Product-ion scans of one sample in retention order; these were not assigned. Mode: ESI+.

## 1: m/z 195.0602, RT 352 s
big peaks, > 30 %: 138.030. mid-size peaks, 5–30 %: 195.060,139.033,123.004,110.029,83.012. small peaks, ≤ 5 %: 108.998.

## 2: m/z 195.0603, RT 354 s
big peaks, > 30 %: 138.030. mid-size peaks, 5–30 %: 195.060,139.032,123.004,110.029,83.013. small peaks, ≤ 5 %: 108.997.

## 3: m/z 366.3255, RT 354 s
big peaks, > 30 %: 307.247. mid-size peaks, 5–30 %: 366.325,308.251,95.040,81.021. small peaks, ≤ 5 %: 123.077,109.060.

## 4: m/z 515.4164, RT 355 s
big peaks, > 30 %: 160.043. mid-size peaks, 5–30 %: 186.967,161.048,104.950. small peaks, ≤ 5 %: 195.061,177.074.

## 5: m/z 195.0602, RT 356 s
big peaks, > 30 %: 138.030. mid-size peaks, 5–30 %: 195.060,139.033,123.003,110.029,83.013. small peaks, ≤ 5 %: 108.998.

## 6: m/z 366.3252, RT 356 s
big peaks, > 30 %: 307.247. mid-size peaks, 5–30 %: 366.325,308.251,109.059,95.041,81.022. small peaks, ≤ 5 %: 135.082,123.077.

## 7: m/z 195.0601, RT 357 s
big peaks, > 30 %: 138.030. mid-size peaks, 5–30 %: 195.060,139.033,123.003,110.029,83.012.

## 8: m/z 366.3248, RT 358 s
big peaks, > 30 %: 307.248. mid-size peaks, 5–30 %: 366.326,308.251,109.060,95.041,81.022. small peaks, ≤ 5 %: 137.095,123.076,97.057.

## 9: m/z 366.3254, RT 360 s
big peaks, > 30 %: 307.247. mid-size peaks, 5–30 %: 366.328,308.249,95.041,81.021. small peaks, ≤ 5 %: 309.252,137.100,133.064,123.078,121.060,120.948,109.059.

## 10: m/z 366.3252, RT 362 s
big peaks, > 30 %: 307.248. mid-size peaks, 5–30 %: 366.327,308.251,109.059,95.040,81.021. small peaks, ≤ 5 %: 311.274,161.099,120.947,67.002.

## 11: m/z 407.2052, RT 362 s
big peaks, > 30 %: 325.196. mid-size peaks, 5–30 %: 405.293,405.245,326.202,195.061,184.859,184.047,160.985,104.946.

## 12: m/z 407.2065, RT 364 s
big peaks, > 30 %: 325.197. mid-size peaks, 5–30 %: 405.336,326.201,184.860,160.983. small peaks, ≤ 5 %: 195.059,128.916,104.946.

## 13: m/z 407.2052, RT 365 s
big peaks, > 30 %: 325.197. mid-size peaks, 5–30 %: 326.202,291.141,195.058,184.860,160.984,104.949. small peaks, ≤ 5 %: 405.176,186.968,120.041.

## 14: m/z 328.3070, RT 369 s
big peaks, > 30 %: 283.245. mid-size peaks, 5–30 %: 328.307,284.250,184.859,90.045,72.030.

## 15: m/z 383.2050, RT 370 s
big peaks, > 30 %: 301.196. mid-size peaks, 5–30 %: 381.177,339.311,302.199,195.061,184.863,134.965. small peaks, ≤ 5 %: 303.199,104.947,90.043.

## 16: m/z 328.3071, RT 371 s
big peaks, > 30 %: 283.246. mid-size peaks, 5–30 %: 328.307,284.249,90.045,72.030. small peaks, ≤ 5 %: 184.860.

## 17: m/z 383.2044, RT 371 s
big peaks, > 30 %: 301.196. mid-size peaks, 5–30 %: 381.251,381.171,340.316,339.312,327.216,302.198,283.245,195.061,184.857,160.985,95.038.

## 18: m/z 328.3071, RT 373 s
big peaks, > 30 %: 283.245. mid-size peaks, 5–30 %: 328.305,284.249,90.045,72.030. small peaks, ≤ 5 %: 184.859.

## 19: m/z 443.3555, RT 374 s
big peaks, > 30 %: 160.043. mid-size peaks, 5–30 %: 359.204,301.195,184.859,161.049. small peaks, ≤ 5 %: 195.061,177.070,132.044.

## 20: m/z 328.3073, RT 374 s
big peaks, > 30 %: 283.245. mid-size peaks, 5–30 %: 328.307,284.250,184.861,90.046,72.030.

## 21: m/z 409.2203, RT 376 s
big peaks, > 30 %: 327.212. mid-size peaks, 5–30 %: 328.216,195.061,184.860,104.949. small peaks, ≤ 5 %: 250.153,160.986,110.019.

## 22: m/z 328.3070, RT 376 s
big peaks, > 30 %: 283.245. mid-size peaks, 5–30 %: 328.308,284.247,184.859,90.045,72.030. small peaks, ≤ 5 %: 285.251.

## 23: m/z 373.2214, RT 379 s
big peaks, > 30 %: 195.060. mid-size peaks, 5–30 %: 373.222,301.192,196.062,138.031. small peaks, ≤ 5 %: 302.199.

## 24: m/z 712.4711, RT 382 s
big peaks, > 30 %: 712.470. mid-size peaks, 5–30 %: 668.478. small peaks, ≤ 5 %: 709.456,671.410,670.409,669.494,629.371,588.439,238.115,195.061,184.861,163.008,156.953.

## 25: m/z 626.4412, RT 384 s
big peaks, > 30 %: 626.441,623.032,581.440,580.435. mid-size peaks, 5–30 %: 624.031,582.437,308.183,195.060,184.861. small peaks, ≤ 5 %: 622.025,541.005,352.180,326.203,160.043.

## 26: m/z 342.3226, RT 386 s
big peaks, > 30 %: 283.245. mid-size peaks, 5–30 %: 342.322,284.249.

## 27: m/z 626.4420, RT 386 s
big peaks, > 30 %: 626.443,623.030,581.438,580.435. mid-size peaks, 5–30 %: 624.030,582.440,195.059. small peaks, ≤ 5 %: 623.398,352.178,350.160,326.203,308.188,253.079,204.040.

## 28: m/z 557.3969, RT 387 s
big peaks, > 30 %: 145.029. mid-size peaks, 5–30 %: 519.252,277.139,195.059,184.861,146.032. small peaks, ≤ 5 %: 511.387,183.050.

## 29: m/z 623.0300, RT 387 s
big peaks, > 30 %: 623.031,580.436,558.011,540.003. mid-size peaks, 5–30 %: 581.438,541.011,477.984,475.983,455.979,415.962,413.972,393.961,331.942,184.860.

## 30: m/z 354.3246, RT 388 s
big peaks, > 30 %: 309.262. mid-size peaks, 5–30 %: 354.322,310.269,307.245,195.058,194.050,184.862,164.008,163.010,160.986,104.946,96.000,90.046,72.031.

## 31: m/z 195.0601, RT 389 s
big peaks, > 30 %: 195.060,138.030. mid-size peaks, 5–30 %: 139.032,123.003,110.029,83.013. small peaks, ≤ 5 %: 108.998.

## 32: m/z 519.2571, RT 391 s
big peaks, > 30 %: 519.259. mid-size peaks, 5–30 %: 195.060,160.044. small peaks, ≤ 5 %: 517.355,237.012,191.053,186.968,184.045,163.007,161.047,123.009.

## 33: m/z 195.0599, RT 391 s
big peaks, > 30 %: 138.030. mid-size peaks, 5–30 %: 195.060,139.033,123.003,110.029,83.012. small peaks, ≤ 5 %: 108.997.

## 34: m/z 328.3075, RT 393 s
big peaks, > 30 %: 283.245,184.860. mid-size peaks, 5–30 %: 328.306,326.365,285.258,284.263,185.857,162.965,95.041,90.046,85.054,72.030.

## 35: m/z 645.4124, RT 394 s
big peaks, > 30 %: 645.413. small peaks, ≤ 5 %: 643.451,643.358,642.933,642.464,629.367,596.464,506.237,494.377,337.086,197.049,196.066,195.062,176.038.

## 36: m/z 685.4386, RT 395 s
big peaks, > 30 %: 685.438. mid-size peaks, 5–30 %: 519.266. small peaks, ≤ 5 %: 683.428,683.361,520.264,494.382,493.367,258.128,237.090,184.863.

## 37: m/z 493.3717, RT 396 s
big peaks, > 30 %: 493.372. mid-size peaks, 5–30 %: 329.228,195.063,184.860,160.042. small peaks, ≤ 5 %: 491.350,437.159,307.097,223.108,218.053,196.059,104.945.

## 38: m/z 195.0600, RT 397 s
big peaks, > 30 %: 138.030. mid-size peaks, 5–30 %: 195.060,139.033,123.003,110.029,83.012. small peaks, ≤ 5 %: 108.997.

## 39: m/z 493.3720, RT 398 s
big peaks, > 30 %: 493.371. mid-size peaks, 5–30 %: 478.367,184.860,160.985,104.948. small peaks, ≤ 5 %: 491.270,195.060.

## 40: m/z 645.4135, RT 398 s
big peaks, > 30 %: 645.417. mid-size peaks, 5–30 %: 642.426. small peaks, ≤ 5 %: 643.471,643.405,642.514,588.371,258.065,195.062.

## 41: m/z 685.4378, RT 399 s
big peaks, > 30 %: 685.439. small peaks, ≤ 5 %: 683.428,607.392,520.264,519.259,341.198,284.800,195.059,184.861,175.011,123.004,110.019.

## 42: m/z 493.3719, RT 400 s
big peaks, > 30 %: 493.372. mid-size peaks, 5–30 %: 491.286,413.254,329.232,184.859. small peaks, ≤ 5 %: 491.355,491.253,473.319,237.088,237.010,195.059,162.963,160.987,104.950.

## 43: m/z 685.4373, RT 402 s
big peaks, > 30 %: 685.438. mid-size peaks, 5–30 %: 519.262. small peaks, ≤ 5 %: 683.608,683.506,683.425,682.514,621.425,607.390,601.427,600.428,341.196,295.169,195.063,134.966.

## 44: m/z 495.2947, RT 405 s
big peaks, > 30 %: 495.294. mid-size peaks, 5–30 %: 493.373,184.859,160.043,123.002. small peaks, ≤ 5 %: 413.301,313.102,195.060,189.023.

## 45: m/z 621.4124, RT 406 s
big peaks, > 30 %: 621.414. mid-size peaks, 5–30 %: 540.000,477.982. small peaks, ≤ 5 %: 619.423,558.021,541.005,478.984,475.983,455.976,415.953,413.966,393.961,349.951,204.948.

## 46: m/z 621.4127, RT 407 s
big peaks, > 30 %: 621.413. small peaks, ≤ 5 %: 619.443,558.024,541.002,540.003,477.983,475.991,455.970,413.965,393.962,293.139,195.060,184.858,104.950.

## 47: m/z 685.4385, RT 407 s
big peaks, > 30 %: 685.439. mid-size peaks, 5–30 %: 519.259. small peaks, ≤ 5 %: 683.449,683.409,638.521,253.089,137.017,133.043,111.044.

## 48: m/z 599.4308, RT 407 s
big peaks, > 30 %: 519.257,311.150,293.138,265.140,265.100. mid-size peaks, 5–30 %: 520.257,294.140,266.140,251.086,239.213,223.088,173.068,161.026,145.066.

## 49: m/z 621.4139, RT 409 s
big peaks, > 30 %: 621.413. mid-size peaks, 5–30 %: 540.002. small peaks, ≤ 5 %: 619.504,619.441,618.408,558.020,477.983,475.990,455.979,393.966,265.140,265.099,195.061,184.859.

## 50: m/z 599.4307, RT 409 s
big peaks, > 30 %: 519.261,311.150,293.137,265.140. mid-size peaks, 5–30 %: 597.482,597.450,520.262,294.143,265.101,199.049,184.864,161.027,147.046,145.067.

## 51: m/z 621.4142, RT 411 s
big peaks, > 30 %: 621.411,540.002. mid-size peaks, 5–30 %: 619.438,618.466,618.416,558.012,521.399,520.401,477.984,475.989,455.980,393.963,339.174,184.859.

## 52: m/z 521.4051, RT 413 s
big peaks, > 30 %: 521.405. mid-size peaks, 5–30 %: 519.257. small peaks, ≤ 5 %: 184.861.

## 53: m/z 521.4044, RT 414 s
big peaks, > 30 %: 521.405. mid-size peaks, 5–30 %: 519.258.

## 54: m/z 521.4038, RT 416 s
big peaks, > 30 %: 521.404,519.257. small peaks, ≤ 5 %: 184.861.

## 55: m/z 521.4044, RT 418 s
big peaks, > 30 %: 521.404,519.258. small peaks, ≤ 5 %: 357.264,184.860.

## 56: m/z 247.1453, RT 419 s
big peaks, > 30 %: 124.048. mid-size peaks, 5–30 %: 206.062,184.860,165.077,148.053. small peaks, ≤ 5 %: 162.874.

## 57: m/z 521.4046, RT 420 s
big peaks, > 30 %: 521.404,519.257. mid-size peaks, 5–30 %: 184.858. small peaks, ≤ 5 %: 195.062.

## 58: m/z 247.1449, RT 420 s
big peaks, > 30 %: 124.048. mid-size peaks, 5–30 %: 184.861,148.053,107.924,104.948. small peaks, ≤ 5 %: 165.082,146.059,107.020.

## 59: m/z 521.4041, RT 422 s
big peaks, > 30 %: 521.404,519.257. mid-size peaks, 5–30 %: 184.858. small peaks, ≤ 5 %: 237.011.

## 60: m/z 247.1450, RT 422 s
big peaks, > 30 %: 148.053,124.048. mid-size peaks, 5–30 %: 245.081,184.859,165.083,104.949. small peaks, ≤ 5 %: 125.051.

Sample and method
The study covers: Paenibacillus peoriae KCTC 3763, Pseudomonas fluorescens
Instrument: impact HD
Preparation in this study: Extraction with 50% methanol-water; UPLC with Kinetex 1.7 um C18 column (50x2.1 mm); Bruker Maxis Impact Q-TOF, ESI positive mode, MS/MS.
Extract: 50% methanol in water
Material: ground coffee culture extract
Time: day 1
Title: Paenibacillus and Pseudomonas | coffee culture | MS POS
Accession: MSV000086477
